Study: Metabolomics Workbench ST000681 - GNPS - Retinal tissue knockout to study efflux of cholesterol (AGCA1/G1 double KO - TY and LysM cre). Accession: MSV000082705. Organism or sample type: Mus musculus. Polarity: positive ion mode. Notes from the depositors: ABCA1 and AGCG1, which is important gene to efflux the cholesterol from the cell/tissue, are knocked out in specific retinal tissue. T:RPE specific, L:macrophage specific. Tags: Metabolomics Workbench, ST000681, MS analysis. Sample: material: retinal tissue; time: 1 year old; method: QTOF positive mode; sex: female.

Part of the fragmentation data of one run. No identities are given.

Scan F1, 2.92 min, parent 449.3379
     Ion m/z         Int.
=========================
     59.0624          100
    312.2956           18
    337.2271           11
    354.3357           25
    371.2052           15
    371.2263           14
    371.3760           18
    444.2507           13
    444.3810           95
    449.3397           74

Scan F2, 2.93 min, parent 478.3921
     Ion m/z         Int.
=========================
     88.1127          100
    283.1725           55
    371.3678           18
    444.3732           55
    449.3276           75
    449.3578           28
    468.3123           28
    468.3543           80
    468.3922           87
    478.3937           63

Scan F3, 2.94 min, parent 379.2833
     Ion m/z         Int.
=========================
    123.0369            4
    149.0228           67
    150.0262           87
    151.0278          100
    207.0918           11
    212.2205            4
    250.0825            4
    281.1652            8
    281.1913            4
    379.2808           42

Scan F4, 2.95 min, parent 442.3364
     Ion m/z         Int.
=========================
    175.1349           43
    367.2688          100
    379.2786           69
    384.3326           65
    395.2533           42
    397.2560           52
    412.2880           93
    425.1815           44
    425.3066           57
    442.3344           93

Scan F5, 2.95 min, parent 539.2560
     Ion m/z         Int.
=========================
    159.0792           78
    367.2738           49
    379.2860           43
    384.3399           33
    397.1998           55
    412.3123           27
    425.3123           45
    442.3494           43
    470.3343           85
    539.2579          100

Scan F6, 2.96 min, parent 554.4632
     Ion m/z         Int.
=========================
    159.0798           25
    223.0624           33
    355.0674           62
    371.1010           92
    420.1841           17
    425.3102           25
    453.3023           21
    537.4377           43
    539.2623           80
    554.4644          100

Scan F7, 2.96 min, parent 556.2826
     Ion m/z         Int.
=========================
    159.0810            5
    223.0626            5
    299.0641            4
    355.0736           11
    371.1011           15
    373.0994            7
    537.4316            4
    539.2551           23
    554.2595          100
    554.4642           11

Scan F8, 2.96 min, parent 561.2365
     Ion m/z         Int.
=========================
    159.0808            7
    355.0686            7
    357.0695            5
    371.1007           12
    373.0969            8
    539.2545           29
    554.2558          100
    554.4508            5
    556.4223            6
    561.2303            6

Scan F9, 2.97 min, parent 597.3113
     Ion m/z         Int.
=========================
     59.0626           11
    301.1414          100
    371.1006           11
    455.1305            6
    539.2549           27
    554.2615           81
    554.4658           10
    561.2377           12
    579.2902           12
    597.3075           21

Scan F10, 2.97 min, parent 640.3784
     Ion m/z         Int.
=========================
    301.1407           85
    371.1021           13
    455.1292           13
    539.2556           28
    554.2595          100
    554.4662           10
    556.2640            9
    561.2385           13
    579.2999           11
    597.3080           50

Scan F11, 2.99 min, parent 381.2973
     Ion m/z         Int.
=========================
    102.1278            5
    103.1334            3
    292.9870            5
    301.1399          100
    317.1151            6
    340.3560            4
    341.0907            9
    341.3025            3
    358.3702           34
    381.2965           20

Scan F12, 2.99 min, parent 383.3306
     Ion m/z         Int.
=========================
     59.0631            3
    274.9729            4
    301.1414          100
    317.1197            8
    341.0952            9
    341.3008            5
    358.2956            4
    358.3683           33
    381.2996           38
    383.3278           59

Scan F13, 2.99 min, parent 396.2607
     Ion m/z         Int.
=========================
    301.1414          100
    317.1194            7
    341.0900            8
    358.3686           34
    381.2773            7
    381.3029           27
    383.2481            8
    383.3303           70
    383.3573            8
    396.2595           17

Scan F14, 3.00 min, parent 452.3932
     Ion m/z         Int.
=========================
    239.1487           23
    301.1395           69
    341.0918           10
    358.3708           19
    381.3112           12
    383.2517           12
    383.3310           64
    396.2591           25
    413.2693          100
    413.3251           23

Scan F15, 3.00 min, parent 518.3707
     Ion m/z         Int.
=========================
    159.0656           68
    239.1479           18
    301.1409           55
    358.3668           18
    381.2994           69
    383.3305           56
    413.2685          100
    413.3151           16
    441.3261           19
    518.3702           40

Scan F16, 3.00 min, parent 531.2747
     Ion m/z         Int.
=========================
    119.0849           59
    133.0637           14
    235.1476            3
    263.1273           10
    307.1163            5
    381.3008            6
    397.1996           11
    411.1798            7
    413.2686            4
    531.2738          100

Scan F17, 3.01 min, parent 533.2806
     Ion m/z         Int.
=========================
    119.0848           16
    120.0885            5
    133.0640            6
    235.1485            2
    263.1276            9
    307.1150            4
    397.2016            8
    411.1825            7
    531.2750          100
    533.2821           11

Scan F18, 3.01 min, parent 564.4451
     Ion m/z         Int.
=========================
    263.1288            8
    307.1219            2
    309.2789           17
    397.1993            9
    411.1838            6
    531.2755          100
    533.2832           23
    533.3730            2
    547.4200            5
    564.4468           12

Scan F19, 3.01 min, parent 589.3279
     Ion m/z         Int.
=========================
     59.0625           67
    263.1261            3
    309.2769           20
    397.2005            3
    411.1799            4
    531.2748           56
    533.2827           12
    547.4220            3
    564.4517           13
    589.3285          100

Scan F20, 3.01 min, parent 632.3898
     Ion m/z         Int.
=========================
     88.1123            4
    102.1276            2
    309.2800           10
    397.2017            2
    435.1678            3
    531.2716           42
    533.2842            7
    533.4390            2
    564.4495            9
    589.3297          100

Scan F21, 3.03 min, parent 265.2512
     Ion m/z         Int.
=========================
     59.0592           11
    149.0216          100
    151.1496            9
    175.1455           14
    193.1578           17
    211.1703           19
    228.1435           14
    228.1927           61
    228.2374           14
    229.1812           10

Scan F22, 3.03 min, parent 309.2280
     Ion m/z         Int.
=========================
    149.0219           17
    227.0747            5
    228.2004           12
    247.2387           21
    265.1340            6
    265.2523           21
    283.2743           12
    284.1804            5
    284.2954          100
    284.3254            6

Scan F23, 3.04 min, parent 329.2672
     Ion m/z         Int.
=========================
     98.9841            9
    149.0254            9
    175.1465            8
    228.1899            8
    247.2413           11
    265.2524           20
    283.1093            7
    283.2679           17
    284.2951          100
    309.2180           27

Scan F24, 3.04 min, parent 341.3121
     Ion m/z         Int.
=========================
     59.0625          100
    152.0646            8
    174.9950           13
    247.2435           18
    283.2602           22
    284.2973           79
    324.3003            8
    329.0009           12
    329.1579           21
    329.1952           43

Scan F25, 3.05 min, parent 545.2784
     Ion m/z         Int.
=========================
    149.0231          100
    167.0314           13
    229.0028           21
    279.1591           16
    341.3147           12
    391.2846           49
    413.2674           12
    435.1705           63
    454.3166           17
    545.2768           21

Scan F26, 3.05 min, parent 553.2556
     Ion m/z         Int.
=========================
    149.0236            8
    183.0420            5
    229.0023           11
    279.1577            3
    391.2853            7
    419.1826            5
    435.1723           23
    454.2957            3
    545.2875            9
    553.2596          100

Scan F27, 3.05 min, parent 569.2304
     Ion m/z         Int.
=========================
    229.0026            4
    391.2818            5
    419.1839            5
    435.1700           10
    545.2728            3
    545.2980            2
    553.2580          100
    569.2325           13

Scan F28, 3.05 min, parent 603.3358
     Ion m/z         Int.
=========================
    229.0016            4
    391.2877            3
    413.2622            3
    419.1799            3
    435.1686           13
    553.2554          100
    569.2354           18
    569.3798            5
    569.4122            4
    603.3401            7

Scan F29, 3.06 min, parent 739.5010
     Ion m/z         Int.
=========================
    419.1802            4
    435.1681            7
    521.3320            4
    545.2755            5
    553.2567          100
    553.3307            4
    569.2304           13
    569.2634            4
    603.3418            6
    739.5011           73

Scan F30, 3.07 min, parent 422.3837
     Ion m/z         Int.
=========================
    195.1227            3
    253.2517           22
    271.2613            6
    327.2896          100
    345.2979           53
    362.3266            7
    405.3524            7
    422.3819            6

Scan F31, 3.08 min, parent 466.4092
     Ion m/z         Int.
=========================
    133.0854           11
    239.1488            8
    253.2537           19
    327.2886          100
    345.3001           51
    362.3274           10
    405.3596           15
    422.3836           15
    449.3828           36
    466.4086           33

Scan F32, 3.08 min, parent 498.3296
     Ion m/z         Int.
=========================
    239.1489           12
    253.2529           11
    327.2879           95
    345.3015           44
    362.3286            9
    405.3549           22
    422.3786           10
    449.3844          100
    466.3347           12
    466.4120           79

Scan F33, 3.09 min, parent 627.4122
     Ion m/z         Int.
=========================
     59.0618           19
    219.1729          100
    327.2893           43
    345.3009           23
    405.3562           11
    449.3824           60
    466.4139           48
    498.2888            9
    498.3327           42
    498.3956            9

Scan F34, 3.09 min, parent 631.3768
     Ion m/z         Int.
=========================
     59.0624           19
    219.1725           71
    327.2895           17
    345.3034           11
    449.3899           23
    466.4046           17
    498.3314           15
    627.4338          100
    627.5253           14
    631.3743           89

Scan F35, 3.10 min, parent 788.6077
     Ion m/z         Int.
=========================
    184.0739            4
    219.1736            7
    443.2659           15
    444.2682           16
    449.3801            4
    627.4351           21
    631.3751           32
    631.4570            5
    728.5457           10
    788.5984          100

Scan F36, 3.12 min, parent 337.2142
     Ion m/z         Int.
=========================
     59.0628          100
    149.0231           60
    150.0246            7
    151.0279           10
    205.0847           11
    294.1978            5
    311.2928            7
    313.1489           13
    313.2681            5
    337.2103            9

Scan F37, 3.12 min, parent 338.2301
     Ion m/z         Int.
=========================
     59.0621           69
     60.0826           27
    101.0587           18
    149.0220          100
    151.0246           19
    205.0832           25
    281.0904           15
    281.1653           15
    311.2918           36
    313.1490           30

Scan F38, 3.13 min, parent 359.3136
     Ion m/z         Int.
=========================
    149.0208           84
    205.0832           34
    281.1700           53
    313.1487           35
    321.1940           46
    337.1598           33
    337.2132           83
    338.2142          100
    338.2328           33
    341.3130           33

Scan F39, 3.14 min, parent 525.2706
     Ion m/z         Int.
=========================
    352.3142            3
    367.2799          100
    389.2635            6
    402.3568           12
    405.2295            4
    412.4525            5
    449.2783            5
    449.3351           10
    449.3630            4
    465.2488            4

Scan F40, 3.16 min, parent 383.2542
     Ion m/z         Int.
=========================
    301.1392           15
    323.2257            4
    341.2366           14
    351.3075          100
    359.2449            4
    383.2544           24

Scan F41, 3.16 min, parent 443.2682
     Ion m/z         Int.
=========================
    301.1408           14
    323.2252           13
    327.2193           26
    341.2356           83
    345.2317            9
    351.3065          100
    359.2443           27
    383.2532           57
    383.3263           34
    443.2632           64

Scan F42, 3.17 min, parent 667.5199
     Ion m/z         Int.
=========================
    309.2086            4
    327.2209           13
    341.2357            8
    345.2301            5
    359.2464            2
    383.2454            6
    602.3571           53
    607.4952            8
    638.4233           10
    667.5186          100

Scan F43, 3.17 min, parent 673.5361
     Ion m/z         Int.
=========================
    327.2210           18
    329.2425           67
    341.2358           10
    345.2324            7
    367.2816           13
    602.3557           28
    607.5007            8
    638.4296            5
    667.5201          100
    673.5358           47

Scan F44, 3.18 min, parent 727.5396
     Ion m/z         Int.
=========================
    327.2209            4
    383.2510            3
    443.2687           12
    607.4905            3
    667.5193           59
    719.5634          100
    727.5429            6

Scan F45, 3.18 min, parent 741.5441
     Ion m/z         Int.
=========================
    327.2200           11
    341.2365            3
    345.2325            4
    383.2512            5
    443.2674           14
    607.5013            3
    667.5203           78
    719.5634           55
    727.5438            7
    741.5438          100

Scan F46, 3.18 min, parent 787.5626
     Ion m/z         Int.
=========================
    327.2189            7
    383.2450            4
    401.2566            3
    443.2663           42
    653.4980            4
    667.5185           34
    719.5593           22
    727.5394           19
    741.5430          100
    787.5591           46

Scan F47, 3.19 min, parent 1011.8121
     Ion m/z         Int.
=========================
    327.2190            3
    443.2672           11
    635.4915            3
    653.5003            3
    667.5168           65
    719.5573            3
    727.5374           15
    741.5428           14
    787.5607           11
   1011.8101          100

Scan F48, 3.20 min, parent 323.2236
     Ion m/z         Int.
=========================
     56.9675            4
     59.0634            3
    129.0232            2
    137.1260            4
    271.1572            2
    285.2003            3
    285.2783            2
    302.1431          100
    302.3074           31
    323.2233           50

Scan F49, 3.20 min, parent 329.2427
     Ion m/z         Int.
=========================
    271.2641            2
    302.1451            7
    302.3056            3
    311.2980            3
    323.2213            2
    327.0749            4
    327.2487            3
    327.2903          100
    329.2420           90

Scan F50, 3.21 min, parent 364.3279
     Ion m/z         Int.
=========================
    255.2574            8
    323.2208            7
    327.2896           48
    328.2903           21
    329.1589            7
    329.2427          100
    329.2968           48
    341.2400           67
    347.3066           37
    359.2474           28

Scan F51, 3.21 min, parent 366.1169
     Ion m/z         Int.
=========================
     88.1130           63
    255.2629           13
    327.2947           49
    328.2955           18
    329.1946           12
    329.2444           64
    329.2973           59
    341.2377          100
    347.3078           41
    359.2469           32

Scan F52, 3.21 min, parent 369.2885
     Ion m/z         Int.
=========================
    327.2907            8
    328.2925            3
    329.2430           11
    329.2982           11
    341.2364           15
    347.3079            7
    359.2471            5
    364.3262            2
    366.2610            4
    369.2896          100

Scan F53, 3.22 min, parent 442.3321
     Ion m/z         Int.
=========================
    149.0236          100
    167.0336           10
    279.1599            5
    341.2361            4
    359.2503            2
    369.2915           20
    391.2861           24
    442.3363            7

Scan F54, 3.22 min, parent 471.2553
     Ion m/z         Int.
=========================
    149.0239           21
    167.0336            3
    279.1581            3
    341.2401            5
    369.2882           12
    382.2690            3
    391.2852           14
    425.3103            4
    442.3353            5
    471.2565          100

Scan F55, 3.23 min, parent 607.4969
     Ion m/z         Int.
=========================
    301.1405            4
    329.2484            3
    341.2346           14
    359.2462            3
    369.2847            2
    391.2865            3
    471.2576           46
    545.3830          100
    607.5002           14

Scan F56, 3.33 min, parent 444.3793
     Ion m/z         Int.
=========================
     59.0625           79
    203.1284            6
    341.2372            5
    342.2391           25
    360.2484            6
    377.3395            5
    409.3694            7
    427.3163            8
    427.3768           12
    444.3810          100

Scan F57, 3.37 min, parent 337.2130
     Ion m/z         Int.
=========================
     59.0626          100
    149.0228           66
    205.0863            2
    279.0897            2
    279.1620            2
    284.2940           87
    337.2104            8

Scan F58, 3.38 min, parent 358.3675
     Ion m/z         Int.
=========================
    149.0237           42
    279.0847            4
    284.2947          100
    309.2800            4
    327.2917            8
    337.2138           18
    341.0997           12
    341.2984            7
    341.3132            7
    358.3687           60

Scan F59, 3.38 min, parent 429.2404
     Ion m/z         Int.
=========================
     59.0637           51
    149.0235           20
    284.2952          100
    337.2128           18
    340.3567           20
    341.0978           29
    341.3013           33
    358.3714           93
    366.2654           89
    429.2386           94

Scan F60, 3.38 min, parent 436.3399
     Ion m/z         Int.
=========================
    149.0262           16
    284.2985           71
    337.1438           11
    341.0979           20
    358.3713           65
    366.2583           48
    391.2897           10
    429.2351          100
    429.3209           13
    429.3326           11

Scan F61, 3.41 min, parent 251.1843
     Ion m/z         Int.
=========================
     59.0504           62
    121.0291           23
    149.0206          100
    149.0605            4
    177.0530           29

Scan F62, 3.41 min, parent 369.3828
     Ion m/z         Int.
=========================
     57.0746            4
    149.0213           19
    149.0559            4
    205.1295            4
    251.1271            6
    251.1842           21
    266.9759            5
    301.1426            7
    324.3236           65
    369.3851          100

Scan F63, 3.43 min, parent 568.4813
     Ion m/z         Int.
=========================
    133.0853            3
    324.3258            4
    369.3840            5
    393.3309            4
    425.3235          100
    442.2986            4
    442.3333           17
    464.3795           20
    551.4456           15
    568.4797           46

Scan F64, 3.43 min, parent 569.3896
     Ion m/z         Int.
=========================
    119.0845            7
    357.3327            4
    369.3888            4
    425.3239          100
    442.3306           10
    464.3744           13
    464.4082            7
    551.4548           32
    552.3526            4
    552.4559            5

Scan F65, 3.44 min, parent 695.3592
     Ion m/z         Int.
=========================
     59.0621           12
    425.3197           14
    464.3662            2
    551.4502            6
    568.4705           16
    569.2314            5
    569.3860            9
    569.4748           10
    580.5358           12
    695.3654          100

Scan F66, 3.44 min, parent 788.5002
     Ion m/z         Int.
=========================
     59.0623            4
    425.3241            5
    551.4546            2
    568.4793            7
    569.2316            2
    569.3636            2
    569.4863            4
    580.5378           16
    695.3629          100
    788.4979           37

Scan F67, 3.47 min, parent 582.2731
     Ion m/z         Int.
=========================
    149.0235           46
    279.1120            8
    279.1599            9
    385.3311           40
    391.2833           36
    403.3482           11
    478.3878          100
    509.1875           16
    565.2491           75
    582.2728           11

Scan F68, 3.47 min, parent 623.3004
     Ion m/z         Int.
=========================
     59.0623           23
    149.0240           18
    223.0514           15
    385.3328           27
    391.2827           35
    478.3874           71
    509.1880           37
    565.2466          100
    582.2673           18
    623.3005           52

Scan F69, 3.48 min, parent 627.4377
     Ion m/z         Int.
=========================
     59.0622           16
    279.1178           12
    385.3271           24
    391.2862           27
    478.3882           87
    509.1843           28
    565.2482          100
    582.2819           16
    623.3006           43
    627.4412           80

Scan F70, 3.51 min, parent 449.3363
     Ion m/z         Int.
=========================
     59.0626          100
    301.1407            5
    413.2664           95
    449.3372           85

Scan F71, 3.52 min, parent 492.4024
     Ion m/z         Int.
=========================
    102.1278           32
    251.0454            3
    307.1091            5
    363.1729           11
    413.2663           15
    419.2370            8
    449.3367          100
    475.3008           17
    492.4054           22

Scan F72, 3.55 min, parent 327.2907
     Ion m/z         Int.
=========================
     98.9860           14
    152.0627           17
    174.9936           20
    275.2776           13
    310.2276           25
    310.3126           73
    325.2242           22
    325.2487           15
    325.3174           59
    327.2887          100

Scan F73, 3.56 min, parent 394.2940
     Ion m/z         Int.
=========================
    149.0236            8
    150.0271            9
    151.0287            8
    195.1231            5
    301.1414           25
    327.0804            8
    327.2894            6
    365.3397            5
    377.3250            5
    383.3318          100

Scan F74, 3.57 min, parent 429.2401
     Ion m/z         Int.
=========================
     59.0619           12
    150.0285            9
    151.0282            8
    195.1210           10
    301.1424           14
    327.0771            7
    365.3438            8
    383.3358          100
    394.2984           29
    429.2409           87

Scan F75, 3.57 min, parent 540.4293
     Ion m/z         Int.
=========================
    165.0914           23
    191.1057           35
    253.1065           28
    271.1201           25
    383.3316           47
    394.2972           16
    429.2391          100
    429.3193           17
    523.4070           53
    540.4292           92

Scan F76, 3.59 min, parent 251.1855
     Ion m/z         Int.
=========================
     59.0532          100
     59.0614           13
    121.0274           59
    139.0505            4
    149.0228           76
    149.0693            4
    233.1129           11

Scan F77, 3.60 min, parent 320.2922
     Ion m/z         Int.
=========================
    149.0233           20
    205.0847            7
    293.1814            3
    293.2855            3
    298.3103          100
    310.3146            7
    313.1414            4
    313.1563            2
    313.3315            4
    320.2918           11

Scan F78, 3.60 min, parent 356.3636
     Ion m/z         Int.
=========================
     59.0621           62
    149.0216           10
    293.1682            8
    298.3116          100
    313.3308            5
    320.2949           17
    337.1348            9
    337.2117           17
    337.3168            9
    339.3254            6

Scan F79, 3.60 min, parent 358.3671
     Ion m/z         Int.
=========================
    298.3100          100
    309.2791            8
    313.1404            7
    313.3295            7
    320.2920           17
    337.2126           23
    339.3274           11
    341.0927           20
    356.3617           13
    358.3670           88

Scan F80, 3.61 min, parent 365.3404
     Ion m/z         Int.
=========================
    109.1021           11
    298.3089           78
    320.2886            8
    320.3018            7
    337.2170           13
    339.3296            8
    340.3610           11
    341.0917           16
    356.3595           17
    358.3698          100

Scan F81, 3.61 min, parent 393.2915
     Ion m/z         Int.
=========================
    149.0228          100
    150.0258           89
    151.0277           42
    168.0366           12
    298.3079           14
    358.3670           25
    365.3280           22
    366.2599           18
    371.3158           12
    393.2951           58

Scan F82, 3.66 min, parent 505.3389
     Ion m/z         Int.
=========================
     59.0622           37
    391.3521            9
    409.2751           14
    426.3004           13
    453.3077           22
    453.3759            5
    470.2718           33
    470.3358           51
    470.4191            7
    505.3439          100

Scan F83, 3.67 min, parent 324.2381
     Ion m/z         Int.
=========================
     57.0365           51
     59.0523           99
    115.0732           44
    289.2103           70
    307.1839           63
    309.1735           82
    309.2062           41
    309.2190           41
    309.2847          100
    324.2344           88

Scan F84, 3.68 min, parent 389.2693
     Ion m/z         Int.
=========================
    133.0654           38
    149.0223           38
    289.2051           39
    324.3293          100
    341.3097           56
    359.2052           59
    359.2928           33
    359.3706           94
    372.3172           35
    389.2648           47

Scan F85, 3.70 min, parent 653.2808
     Ion m/z         Int.
=========================
    219.1744            5
    413.2627           24
    415.2733            5
    467.1373            7
    523.1958           16
    579.2610           25
    597.2205           11
    635.3238          100
    636.3320           18
    653.2770           53

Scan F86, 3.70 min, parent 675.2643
     Ion m/z         Int.
=========================
    413.2696            4
    523.2066            3
    541.1569           11
    579.2689            4
    597.2187           30
    635.3291           18
    636.3304            6
    653.2836          100
    670.3129           18
    675.2686           14

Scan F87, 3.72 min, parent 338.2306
     Ion m/z         Int.
=========================
     59.0626           71
     60.0656            9
     60.0828           15
    101.0616            6
    149.0260            4
    256.2638           16
    294.3100            3
    295.2040            9
    312.1406            4
    312.3263          100

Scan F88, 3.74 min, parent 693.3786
     Ion m/z         Int.
=========================
    301.1411          100
    360.2907            9
    401.2185            5
    414.2711            9
    415.2722            8
    457.2882            6
    457.3403            5
    579.2891           18
    579.5263            5
    693.3844           33

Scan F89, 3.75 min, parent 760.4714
     Ion m/z         Int.
=========================
    184.0740           10
    301.1405          100
    302.1450           12
    413.2659           14
    414.2730           26
    415.2750           30
    579.2879           16
    579.3298           10
    693.3829           97
    693.5042           13

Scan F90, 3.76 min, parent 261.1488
     Ion m/z         Int.
=========================
    116.9855           49
    140.0056           44
    142.0783           71
    160.0392           43
    178.0167           60
    178.0484          100
    196.0249           47
    201.0573           64
    219.0273           67
    219.0743           50

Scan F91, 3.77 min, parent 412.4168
     Ion m/z         Int.
=========================
    149.0222           64
    150.0258           63
    151.0277           38
    167.0329           11
    168.0372           10
    281.1645            9
    393.2934          100
    395.2609           16
    395.3860           57
    412.4129            8

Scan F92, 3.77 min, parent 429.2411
     Ion m/z         Int.
=========================
     59.0626            7
    149.0222            8
    150.0274            7
    281.1654            7
    393.2953           56
    395.2632           21
    395.3864           71
    412.2854           28
    412.4071           18
    429.2377          100

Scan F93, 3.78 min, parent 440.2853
     Ion m/z         Int.
=========================
    393.2940           31
    395.2552           15
    395.3890           31
    412.2869           13
    412.3863            6
    412.4056            6
    423.3905            6
    429.2375          100
    429.3094           12
    440.2819           15

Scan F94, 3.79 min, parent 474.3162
     Ion m/z         Int.
=========================
     59.0614           21
    362.1831           22
    393.2888           27
    395.3905           33
    418.2435           13
    429.2385          100
    429.3787           18
    440.2850           35
    440.3218           35
    464.3698           79

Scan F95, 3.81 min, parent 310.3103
     Ion m/z         Int.
=========================
    101.0592            4
    149.0219            3
    159.0634            2
    179.1084            6
    179.1237            1
    218.1160            1
    235.1698           39
    250.1767            1
    293.1931           18
    310.3108          100

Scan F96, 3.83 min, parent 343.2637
     Ion m/z         Int.
=========================
    163.0746           14
    235.1654            5
    293.1821            7
    301.2895           16
    302.1420           29
    310.3094           76
    319.2968           55
    336.1298           21
    336.2090            9
    336.3253          100

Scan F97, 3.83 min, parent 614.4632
     Ion m/z         Int.
=========================
    133.0650            5
    177.0900           53
    302.1438           16
    310.3086           17
    319.3021            9
    336.1281            7
    336.3259           18
    343.1717           10
    415.2359            6
    614.4645          100

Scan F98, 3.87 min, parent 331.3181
     Ion m/z         Int.
=========================
     91.0545            6
    149.0227           22
    150.0260           17
    206.0893            8
    289.1998            8
    307.1981            6
    307.2173            8
    314.1479           21
    324.2280           36
    324.3271          100

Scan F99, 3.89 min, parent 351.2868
     Ion m/z         Int.
=========================
     59.0636            8
    127.0829           10
    139.1138           11
    149.1272            6
    239.2362           16
    239.2524            7
    294.1876           13
    311.1619            9
    311.2964           96
    351.2867          100

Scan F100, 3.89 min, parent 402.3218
     Ion m/z         Int.
=========================
    127.1119            3
    239.2380           10
    279.2705            6
    294.1902            3
    311.2441            4
    311.2972           23
    351.2839           31
    367.3265            4
    385.3029           22
    402.3197          100
